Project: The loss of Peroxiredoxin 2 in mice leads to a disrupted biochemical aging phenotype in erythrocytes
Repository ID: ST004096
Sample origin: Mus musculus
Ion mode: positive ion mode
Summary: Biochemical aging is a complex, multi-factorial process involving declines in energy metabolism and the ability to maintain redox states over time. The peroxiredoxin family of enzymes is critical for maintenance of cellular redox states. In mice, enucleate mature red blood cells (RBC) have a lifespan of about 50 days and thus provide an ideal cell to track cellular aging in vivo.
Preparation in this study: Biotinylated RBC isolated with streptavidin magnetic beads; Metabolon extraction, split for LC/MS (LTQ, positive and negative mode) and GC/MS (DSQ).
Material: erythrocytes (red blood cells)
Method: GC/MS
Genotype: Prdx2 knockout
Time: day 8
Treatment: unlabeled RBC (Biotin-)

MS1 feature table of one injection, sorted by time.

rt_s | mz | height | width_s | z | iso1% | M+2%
568 | 217.3 | 1.8e5 | 2 | - | - | -
568 | 128.3 | 9.0e4 | 2 | - | - | -
568 | 148.1 | 9.0e4 | 2 | - | - | -
568 | 191.0 | 8.2e4 | 2 | - | - | -
568 | 129.1 | 7.4e4 | 2 | - | - | -
568 | 55.2 | 6.2e4 | 2 | - | - | -
568 | 95.8 | 6.3e4 | 4 | - | - | -
569 | 96.2 | 9.1e4 | 2 | - | - | -
570 | 209.1 | 1.2e5 | 2 | - | - | -
571 | 206.5 | 1.6e5 | 3 | - | - | -
573 | 190.1 | 8.6e4 | 2 | - | - | -
573 | 209.2 | 7.0e4 | 3 | - | - | -
573 | 281.0 | 6.5e4 | 3 | - | - | -
573 | 209.0 | 1.1e5 | 5 | - | - | -
573 | 125.7 | 7.1e4 | 1 | - | - | -
573 | 216.5 | 1.4e5 | 1 | - | - | -
573 | 200.2 | 1.3e5 | 1 | - | - | -
573 | 316.6 | 1.2e5 | 1 | - | - | -
573 | 77.0 | 1.2e5 | 4 | - | - | -
573 | 218.2 | 8.5e4 | 1 | - | - | -
573 | 71.2 | 8.4e4 | 1 | - | - | -
573 | 346.2 | 8.3e4 | 1 | - | - | -
573 | 345.3 | 7.6e4 | 1 | - | - | -
574 | 148.1 | 3.2e5 | 1 | - | - | -
574 | 72.1 | 3.1e5 | 1 | - | - | -
574 | 204.3 | 3.1e5 | 1 | - | - | -
574 | 155.2 | 2.2e5 | 1 | - | - | -
574 | 139.1 | 2.2e5 | 1 | 1 | 15 | -
574 | 229.2 | 2.0e5 | 1 | - | - | -
574 | 318.2 | 2.0e5 | 1 | - | - | -
574 | 344.3 | 1.8e5 | 1 | - | - | -
574 | 211.2 | 1.7e5 | 1 | - | - | -
574 | 131.1 | 1.6e5 | 2 | - | - | -
574 | 149.1 | 1.5e5 | 1 | 1 | 14 | 6
574 | 133.0 | 1.4e5 | 2 | 1 | 19 | 14
574 | 154.3 | 1.4e5 | 1 | - | - | -
574 | 113.0 | 1.2e5 | 1 | - | - | -
574 | 214.2 | 1.2e5 | 1 | - | - | -
574 | 100.1 | 1.2e5 | 1 | - | - | -
574 | 205.3 | 1.1e5 | 2 | - | - | -
